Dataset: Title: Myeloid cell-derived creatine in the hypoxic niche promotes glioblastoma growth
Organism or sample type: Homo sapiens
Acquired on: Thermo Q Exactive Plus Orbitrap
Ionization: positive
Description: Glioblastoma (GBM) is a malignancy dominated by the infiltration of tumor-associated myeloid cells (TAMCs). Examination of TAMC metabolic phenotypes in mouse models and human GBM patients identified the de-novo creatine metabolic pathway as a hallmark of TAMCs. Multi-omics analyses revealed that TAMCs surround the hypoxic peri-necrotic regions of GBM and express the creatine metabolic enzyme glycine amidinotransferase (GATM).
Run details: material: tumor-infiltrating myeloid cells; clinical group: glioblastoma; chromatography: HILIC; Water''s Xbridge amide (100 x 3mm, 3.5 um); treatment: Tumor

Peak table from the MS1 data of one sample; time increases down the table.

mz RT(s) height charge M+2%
202.9692 1059 1.6e4 - -
139.9147 1059 1.6e4 - -
118.1168 1059 1.6e4 - -
101.1155 1059 1.5e4 - -
77.0709 1061 8.2e4 - -
245.2466 1061 1.9e4 - -
86.0712 1061 1.8e4 - -
178.9248 1061 1.7e4 - -
258.2792 1061 1.4e4 - -
106.0503 1061 1.1e4 - -
105.0740 1063 1.3e4 - -
137.9484 1065 1.4e4 - -
154.0973 1065 1.3e4 - -
409.1825 1065 1.2e4 - -
330.3364 1065 1.2e4 - -
77.0709 1067 8.7e4 - -
166.0545 1067 2.2e4 - -
118.0763 1067 1.4e4 - -
227.1390 1067 1.0e4 - -
146.1711 1069 2.5e4 - -
124.0240 1069 1.9e4 - -
186.0429 1069 1.8e4 - -
143.1179 1069 1.4e4 - -
310.1142 1069 1.0e4 - -
218.9431 1069 9.7e3 - -
272.2333 1071 1.9e4 - -
207.0811 1071 1.7e4 - -
150.1124 1071 1.6e4 - -
213.9344 1071 1.3e4 - -
360.9554 1071 1.2e4 - -
175.1077 1071 1.1e4 - -
477.3097 1071 1.0e4 - -
198.1278 1071 1.0e4 - -
83.0577 1073 4.2e4 - -
146.1591 1073 2.5e4 - -
207.1128 1073 1.3e4 - -
420.3184 1073 1.2e4 - -
106.9715 1073 1.1e4 - -
129.0739 1073 1.1e4 - -
132.0966 1075 2.0e4 - -
437.0427 1075 1.8e4 - -
89.0708 1077 3.4e4 - -
79.0416 1077 1.5e4 - -
187.0964 1077 1.5e4 - -
161.0920 1077 1.5e4 - -
259.9609 1077 1.2e4 - -
310.0865 1077 1.1e4 - -
301.1870 1079 1.3e4 - -
85.0760 1081 1.3e4 - -
133.0760 1081 1.2e4 - -
164.9300 1081 1.1e4 - -
83.0641 1087 3.3e4 - -
230.2114 1087 1.4e4 - -
370.2949 1087 1.3e4 - -
368.0286 1087 1.1e4 - -
310.0970 1087 1.1e4 - -
168.8621 1087 1.0e4 - -
201.0720 1087 9.9e3 - -
270.8104 1087 9.6e3 - -
77.0709 1089 9.6e4 - -
365.1568 1089 1.5e4 - -
344.3153 1089 1.3e4 - -
102.0743 1089 1.2e4 - -
245.0426 1089 1.1e4 - -
546.3996 1089 1.1e4 - -
274.8548 1089 9.9e3 - -
193.0971 1089 8.6e3 - -
102.1277 1089 8.2e3 - -
171.0764 1091 1.8e4 - -
157.1699 1091 1.5e4 - -
286.2374 1091 1.2e4 - -
188.1644 1091 9.5e3 - -
89.0708 1093 3.1e4 - -
118.0769 1093 1.6e4 - -
229.1988 1093 1.5e4 - -
197.1285 1095 1.4e4 - -
228.8128 1095 1.4e4 - -
180.0442 1095 1.2e4 - -
87.0917 1095 1.2e4 - -
163.9720 1095 1.1e4 - -
130.0975 1095 1.0e4 - -
304.2482 1097 1.5e4 - -
170.0811 1097 1.4e4 - -
163.0865 1097 1.2e4 - -
133.0760 1097 1.1e4 - -
552.4099 1097 1.0e4 - -
338.1738 1097 1.0e4 - -
245.1150 1099 1.2e4 - -
314.2690 1099 1.1e4 - -
216.1594 1099 1.1e4 - -
116.0748 1099 7.6e3 - -
185.0590 1101 2.2e4 - -
367.0935 1101 1.6e4 - -
204.0866 1101 1.4e4 - -
73.0841 1103 1.2e4 - -
226.0852 1103 1.0e4 - -
131.0702 1103 9.0e3 - -
77.0710 1105 1.1e5 - -
213.1526 1105 1.6e4 - -
230.1499 1105 1.5e4 - -
181.1698 1105 1.2e4 - -
102.0743 1105 1.1e4 - -
197.1284 1107 2.2e4 - -
144.0478 1107 1.7e4 - -
87.0553 1107 1.6e4 - -
131.0896 1109 1.7e4 - -
147.0845 1109 1.2e4 - -
196.1080 1109 1.1e4 - -
106.9715 1109 1.1e4 - -
160.1161 1111 2.2e4 - -
153.0658 1111 1.9e4 - -
146.0601 1111 1.5e4 - -
147.1711 1111 1.4e4 - -
203.1502 1111 1.3e4 - -
175.0965 1111 1.0e4 - -
280.2115 1111 1.0e4 - -
264.2171 1113 1.5e4 - -
171.0763 1113 1.1e4 - -
113.1073 1115 2.3e5 - -
132.0965 1115 1.7e4 - -
248.1857 1115 1.5e4 - -
99.0916 1115 1.4e4 - -
258.2307 1115 1.3e4 - -
124.0392 1115 1.1e4 - -
583.9476 1117 1.7e4 - -
684.4865 1117 1.3e4 - -
129.0739 1117 1.3e4 - -
270.2429 1117 1.2e4 - -
188.1644 1119 1.3e4 - -
218.8599 1121 1.6e4 - -
126.0743 1121 1.3e4 - -
89.0707 1123 3.0e4 - -
155.0924 1123 1.3e4 - -
113.1073 1127 2.4e5 - -
218.1752 1129 1.1e4 - -
